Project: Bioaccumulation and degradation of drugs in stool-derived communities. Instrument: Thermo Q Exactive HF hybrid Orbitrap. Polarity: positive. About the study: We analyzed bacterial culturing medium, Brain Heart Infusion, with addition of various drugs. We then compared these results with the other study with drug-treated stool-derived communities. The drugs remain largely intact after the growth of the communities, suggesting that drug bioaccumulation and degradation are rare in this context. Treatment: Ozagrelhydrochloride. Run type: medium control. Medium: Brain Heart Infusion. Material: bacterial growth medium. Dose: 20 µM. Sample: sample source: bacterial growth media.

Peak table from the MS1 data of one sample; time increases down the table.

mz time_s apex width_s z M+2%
379.1976 132 4.4e5 3 - -
414.1868 132 4.4e5 4 - -
99.3026 132 4.1e5 3 - -
415.2187 132 4.0e5 4 - -
314.2074 132 3.6e5 2 - -
210.1117 132 3.4e5 5 - -
404.1327 133 2.3e6 2 - -
185.1284 133 2.1e6 3 - -
604.3452 133 1.8e6 2 1 -
240.1706 133 1.6e6 2 - -
88.0761 133 1.3e6 2 - -
225.0869 133 1.3e6 2 - -
268.1039 133 1.2e6 2 - -
335.1457 133 1.2e6 2 - -
236.1757 133 1.1e6 2 - -
346.2337 133 1.1e6 4 - -
140.0818 133 9.9e5 2 - -
182.0812 133 9.3e5 2 - -
547.2973 133 9.1e5 3 1 -
217.1546 133 8.6e5 2 - -
302.1710 133 7.3e5 3 - -
259.1287 133 6.1e5 4 - -
358.2084 133 6.1e5 2 - -
185.0920 133 5.5e5 2 - -
145.1335 133 5.3e5 2 - -
123.0554 133 4.7e5 6 - -
720.3810 133 4.2e5 3 1 -
190.1074 133 3.8e5 3 - -
553.2986 133 3.3e5 5 - -
689.4345 133 2.8e6 3 1 10
358.1427 133 2.3e6 3 1 -
235.0746 133 1.7e6 3 - -
209.1285 133 1.2e6 5 - -
484.3128 133 1.1e6 2 - -
258.1336 133 8.7e5 3 - -
429.2343 133 8.1e5 2 - -
232.1289 133 5.7e5 3 - -
236.0588 133 5.4e5 2 - -
132.5721 133 5.2e5 2 - -
183.0763 133 4.3e5 3 - -
484.2762 133 3.8e5 2 - -
552.2797 133 3.7e5 2 - -
188.1393 133 3.7e5 2 - -
132.5752 133 3.7e5 2 - -
344.1813 133 2.8e6 2 1 -
233.1033 133 2.0e6 2 - -
345.2208 133 1.6e6 2 2 -
225.1234 133 1.6e6 2 - -
203.1291 133 1.3e6 2 - -
317.1818 133 1.1e6 3 - -
232.1675 133 7.4e5 4 - -
193.0971 133 7.0e5 2 - -
199.1078 133 5.8e5 3 - -
279.6678 133 5.5e5 2 - -
653.3392 133 5.1e5 2 - -
250.1185 133 4.8e5 3 - -
189.1233 133 4.1e5 3 - -
483.2872 133 4.0e5 3 - -
291.1337 133 3.4e5 2 - -
338.1821 134 2.3e6 2 1 -
419.2320 134 1.9e6 2 1 -
329.1497 134 1.2e6 2 1 -
228.1231 134 6.5e5 2 - -
272.1238 134 4.2e5 2 - -
257.1734 134 3.3e5 2 - -
343.1877 134 3.2e6 2 1 16
63.5394 134 2.7e6 2 - -
474.2350 134 8.5e5 2 - -
162.0761 134 6.4e5 4 - -
338.0500 134 4.3e5 2 - -
713.0669 135 3.0e6 3 1 85
711.0697 135 2.6e6 3 - -
709.0729 135 1.1e6 3 1 -
279.0977 135 1.1e6 2 - -
226.1184 135 5.4e5 3 - -
63.7901 135 5.4e5 2 - -
340.0475 135 4.8e5 2 - -
499.0572 135 4.0e5 2 - -
444.0571 135 3.7e5 2 - -
707.0756 135 3.5e5 2 - -
136.0757 135 3.5e5 4 - -
132.0656 135 2.2e6 3 - -
247.1079 135 2.0e6 2 - -
717.0612 135 1.3e6 2 - -
146.0812 135 1.2e6 3 - -
229.0833 135 6.1e5 2 - -
719.0580 135 5.9e5 2 - -
202.0823 135 2.7e6 2 - -
375.1908 135 1.3e6 2 - -
336.1917 135 1.2e6 4 - -
332.1274 135 6.4e5 2 - -
496.2757 135 5.1e5 2 - -
130.0500 135 4.5e5 3 - -
380.2180 135 4.4e5 4 - -
160.1081 136 2.5e6 3 - -
273.1918 136 1.9e6 2 - -
253.0295 136 1.4e6 2 - -
63.7905 136 1.4e6 2 - -
159.1240 136 9.7e5 2 - -
63.7914 136 9.2e5 2 - -
157.1084 136 9.1e5 3 - -
194.1288 136 5.6e5 2 - -
371.1926 136 5.6e5 2 - -
70.0662 136 5.4e5 2 - -
213.0866 136 4.0e5 1 - -
227.1391 136 4.1e6 3 - -
216.0978 136 3.4e6 3 - -
408.2240 136 3.0e6 1 - -
287.1714 136 2.2e6 1 - -
210.1005 136 1.9e6 1 - -
199.0716 136 1.6e6 2 - -
490.2763 136 1.6e6 2 - -
84.9117 136 1.4e6 3 - -
235.1437 136 9.9e5 2 - -
288.1558 136 9.9e5 3 - -
217.1180 136 9.6e5 2 - -
110.0716 136 7.6e5 1 - -
189.1134 136 6.9e5 1 - -
223.1075 136 5.7e5 2 - -
327.0081 136 5.3e5 14 - -
86.9090 136 5.2e5 2 - -
698.3869 136 4.7e5 2 - -
212.1396 136 3.9e5 3 - -
84.0812 137 3.5e6 2 - -
553.3348 137 3.3e6 3 1 -
477.2377 137 3.0e6 2 - -
332.2183 137 2.2e6 3 - -
215.1389 137 2.2e6 2 - -
601.3344 137 2.0e6 1 - -
196.0968 137 1.5e6 3 - -
182.9850 137 1.2e6 3 - -
712.4145 137 9.8e5 2 - -
213.1597 137 8.9e5 3 - -
359.2288 137 7.1e5 2 - -
417.2163 137 6.7e5 4 - -
77.0388 137 6.6e5 3 - -
185.1650 137 5.9e5 1 - -
489.2708 137 5.5e5 3 - -
82.0551 137 4.5e5 2 - -
146.0601 137 4.6e6 2 - -
499.1985 137 4.6e6 2 1 -
159.0917 137 4.0e6 1 - -
409.1871 137 3.9e6 1 - -
145.1084 137 2.8e6 2 - -
591.2903 137 2.6e6 3 - -
132.0809 137 2.4e6 2 - -
206.0946 137 2.2e6 2 - -
247.0594 137 2.0e6 1 - -
96.3098 137 1.8e6 2 - -
269.1261 137 1.7e6 2 - -
121.0779 137 1.5e6 2 - -
96.3117 137 1.5e6 2 - -
301.0952 137 1.4e6 2 - -
170.0599 137 1.2e6 1 - -
272.1606 137 1.2e6 2 - -
302.5204 137 6.9e5 2 - -
150.0583 137 6.0e5 8 - -
330.2022 137 4.5e5 1 - -
91.0546 137 3.3e6 2 - -
315.1816 137 2.2e6 2 - -
207.1129 137 1.7e6 3 - -
166.6874 137 1.7e6 2 - -
190.0862 137 1.6e6 2 - -
77.0394 137 1.5e6 2 - -
370.1741 137 1.3e6 3 - -
93.0702 137 1.3e6 2 - -
102.0467 137 1.2e6 2 - -
515.1936 137 1.2e6 2 - -
146.1652 137 9.2e5 6 - -
121.0649 137 6.2e5 2 - -
74.0245 137 5.2e5 2 - -
484.0437 138 2.2e6 1 - -
112.0508 138 9.0e5 3 - -
537.1549 138 8.0e5 2 - -
399.2602 138 2.2e6 5 - -
315.9307 138 1.1e6 2 - -
171.1492 138 7.8e5 5 - -
314.2071 138 6.3e5 2 - -
325.9595 138 3.6e6 2 - -
112.8959 138 3.5e6 3 - -
282.0487 138 3.1e6 3 - -
409.9208 138 2.9e6 2 - -
130.0652 138 2.2e6 3 - -
252.0456 138 1.7e6 4 - -
114.0915 138 1.6e6 5 - -
471.2008 138 1.5e6 2 - -
404.1348 138 1.5e6 3 - -
437.2159 138 1.5e6 4 - -
244.0928 138 1.2e6 2 - -
201.0889 138 1.1e6 3 - -
117.1024 138 1.1e6 2 - -
331.1167 138 1.1e6 2 - -
79.9901 138 7.8e5 3 - -
394.2086 138 5.4e5 2 - -
206.8859 139 2.9e6 2 - -
433.2445 139 2.5e6 3 - -
411.0487 139 2.4e6 2 - -
124.9227 139 1.7e6 2 - -
465.1750 139 1.2e6 3 - -
302.1500 139 1.2e6 4 - -
114.8929 139 1.0e6 4 - -
411.9189 139 9.6e5 2 - -
488.0966 139 7.8e5 3 - -
281.9459 139 5.0e5 3 - -
377.0642 139 4.1e6 2 - -
132.5283 139 2.4e6 2 - -
131.6776 139 2.3e6 2 - -
459.8983 139 1.5e6 2 - -
427.2188 139 1.4e6 3 - -
293.9732 139 1.4e6 2 - -
544.9873 139 1.1e6 2 - -
208.8841 139 9.8e5 2 - -
375.9365 140 4.3e6 2 - -
173.1286 140 2.5e6 3 - -
87.0938 140 1.6e6 2 - -
292.8452 140 1.5e6 3 - -
377.9344 140 1.3e6 2 - -
345.1847 140 1.1e6 3 - -
280.8186 140 8.0e5 3 - -
441.2350 140 7.1e5 2 - -
75.0322 140 5.6e5 4 - -
265.1118 140 3.9e6 2 - -
242.1611 140 1.7e6 4 - -
227.1521 140 1.3e6 2 - -
195.1606 140 1.2e6 3 - -
469.1888 140 7.8e5 2 - -
728.4077 140 6.6e5 4 - -
400.2632 140 5.4e5 5 - -
305.0664 140 2.0e6 3 - -
524.3081 140 1.3e6 4 - -
431.2324 140 1.3e6 3 - -
228.1613 140 8.9e5 2 - -
391.2074 140 7.2e5 3 - -
295.1653 141 2.0e6 4 - -
334.1795 141 7.2e5 2 - -
235.1190 141 6.5e5 3 - -
196.0969 141 1.7e6 2 - -
618.2591 141 1.5e6 2 - -
551.2941 141 1.3e6 2 - -
360.1919 141 1.2e6 3 - -
300.0416 141 1.2e6 2 - -
171.1129 141 8.0e5 2 - -
230.1520 141 8.0e5 3 - -
569.7700 141 7.8e5 2 - -
366.2021 141 6.5e5 3 - -
104.1073 141 6.5e5 3 - -
607.3822 141 4.5e5 3 - -
203.2231 142 3.6e6 3 - -
631.3445 142 1.1e6 2 - -
384.1896 142 7.0e5 3 - -
88.1125 142 6.6e5 2 - -
397.1850 142 5.6e5 3 - -
150.0583 142 4.8e5 3 - -
340.1634 142 4.0e6 2 - -
144.1019 142 3.2e6 2 - -
182.0811 142 2.5e6 2 - -
233.0435 142 2.3e6 2 - -
270.1561 142 1.5e6 3 - -
368.1219 142 1.5e6 3 - -
588.3506 142 1.2e6 3 1 -
711.8612 142 9.2e5 2 - -
213.1233 142 7.3e5 3 - -
404.1583 142 6.2e5 2 - -
765.4860 142 5.3e5 2 - -
350.1741 142 4.6e5 2 - -
132.0943 143 4.0e6 2 - -
132.1114 143 3.8e6 2 - -
209.1285 143 2.9e6 2 - -
360.1321 143 2.4e6 2 - -
212.1394 143 1.9e6 2 - -
318.2024 143 1.8e6 4 - -
461.2605 143 1.7e6 3 - -
160.0969 143 1.4e6 2 - -
132.5283 143 1.4e6 2 - -
131.6775 143 1.3e6 2 - -
356.1581 143 1.1e6 2 - -
479.2977 143 7.4e5 2 - -
258.1236 143 7.3e5 2 - -
379.2076 143 7.3e5 2 - -
286.1398 143 6.7e5 3 - -
242.1137 143 6.5e5 3 - -
88.1035 143 6.3e5 4 - -
689.4343 143 6.1e5 2 - -
275.1712 143 4.2e6 2 - -
838.4449 143 3.4e6 2 - -
320.1637 143 3.1e6 2 - -
346.2337 143 2.5e6 2 - -
617.3288 143 2.0e6 2 - -
358.1196 143 1.6e6 2 - -
204.1230 143 6.2e5 2 - -
200.1644 143 5.9e5 2 - -
80.0499 143 5.1e5 2 - -
326.2073 143 4.1e6 4 - -
329.1819 143 3.7e6 1 - -
553.2982 143 3.6e6 3 - -
614.3062 143 1.8e6 4 - -
104.0709 143 1.8e6 3 - -
591.2535 143 1.6e6 2 - -
249.1268 144 4.6e6 3 - -
330.1661 144 3.9e6 5 - -
547.2971 144 1.2e6 4 - -
236.1622 144 2.1e6 2 - -
462.3035 144 4.2e6 1 - -
140.0682 144 3.9e6 2 - -
257.1473 144 3.2e6 3 - -
443.2862 144 3.2e6 2 - -
527.3186 144 1.3e6 3 - -
371.1924 144 1.1e6 4 - -
70.0656 145 3.1e6 2 - -
118.4493 145 2.3e6 3 - -
652.3674 145 9.6e5 4 - -
198.1238 145 8.7e5 4 - -
62.0606 145 4.2e6 2 - -
292.1655 145 4.2e6 2 - -
97.0763 145 1.6e6 2 - -
635.3397 146 3.9e6 4 1 -
600.2462 146 3.9e6 1 - -
326.1475 146 3.6e6 3 - -
300.1918 146 2.3e6 2 - -
673.2959 146 2.0e6 3 - -
64.0381 146 1.1e6 2 - -
805.3913 146 2.4e6 2 1 -
518.2646 146 2.4e6 2 - -
224.1394 146 2.2e6 2 - -
510.3284 146 1.4e6 3 - -
389.2394 146 1.4e6 2 - -
243.1090 146 1.3e6 2 - -
383.2292 146 1.3e6 2 - -
345.2132 146 1.2e6 4 - -
366.2023 146 1.0e6 2 - -
486.2926 146 8.5e5 2 - -
148.0427 146 7.0e5 3 - -
151.0579 146 4.0e6 2 - -
276.1342 146 2.6e6 2 - -
747.3378 146 2.5e6 2 1 -
553.3345 146 2.3e6 4 1 -
417.2132 146 1.9e6 3 1 -
450.2448 146 1.7e6 2 - -
87.0267 146 1.7e6 2 - -
254.1612 146 1.7e6 2 - -
814.4555 146 1.3e6 2 - -
145.0972 146 1.2e6 2 - -
151.0552 146 9.9e5 2 - -
314.2076 146 9.8e5 3 - -
357.1769 146 9.3e5 4 - -
166.0532 146 9.2e5 2 - -
112.1032 146 7.5e5 2 - -
377.1903 146 4.3e5 3 - -
195.1605 147 3.0e6 2 - -
242.1134 147 2.1e6 3 - -
796.3638 147 1.9e6 3 1 -
141.0819 147 1.8e6 2 - -
401.2872 147 1.5e6 2 - -
306.1471 147 1.5e6 2 - -
100.0760 147 1.4e6 3 - -
61.0113 147 1.2e6 3 - -
241.1547 147 1.1e6 2 - -
157.1022 147 9.4e5 2 - -
447.2270 147 7.5e5 3 - -
382.2450 147 7.2e5 3 - -
444.2817 147 6.6e5 2 - -
657.2464 147 6.4e5 2 - -
300.2026 147 6.0e5 3 - -
370.1741 147 5.8e5 3 - -
403.2552 147 5.4e5 3 - -
126.0550 147 4.0e5 1 - -
221.0921 147 1.7e6 3 - -
157.0972 147 1.6e6 3 - -
126.1027 147 1.4e6 2 - -
429.2707 147 1.3e6 4 - -
217.1183 147 6.5e5 3 - -
364.1885 147 5.5e5 2 - -
84.2664 147 4.7e5 3 - -
272.1718 147 4.6e5 2 - -
295.1765 147 4.4e5 3 - -
100.1123 147 4.1e5 4 - -
72.4882 148 2.4e6 2 - -
274.1760 148 1.6e6 3 - -
72.4895 148 1.3e6 2 - -
163.0979 148 1.0e6 2 - -
326.7050 148 8.2e5 2 - -
163.1022 148 6.8e5 2 - -
72.5997 148 6.8e5 2 - -
130.0500 148 4.7e5 3 - -
72.6009 148 4.3e5 2 - -
185.0921 148 4.1e5 3 - -
272.1971 148 3.8e5 2 - -
244.1294 148 3.8e5 3 - -
189.0870 148 3.6e5 2 - -
289.1174 148 3.3e5 3 - -
330.2024 148 2.1e6 3 - -
652.9044 148 1.8e6 2 - -
270.1560 148 1.8e6 3 1 -
155.0815 148 1.3e6 3 - -
289.1392 148 1.2e6 2 - -
263.1714 148 6.8e5 2 - -
391.2083 148 5.7e5 3 - -
540.3083 148 4.9e5 3 - -
350.1731 148 4.2e5 3 - -
440.2506 148 3.7e5 2 - -
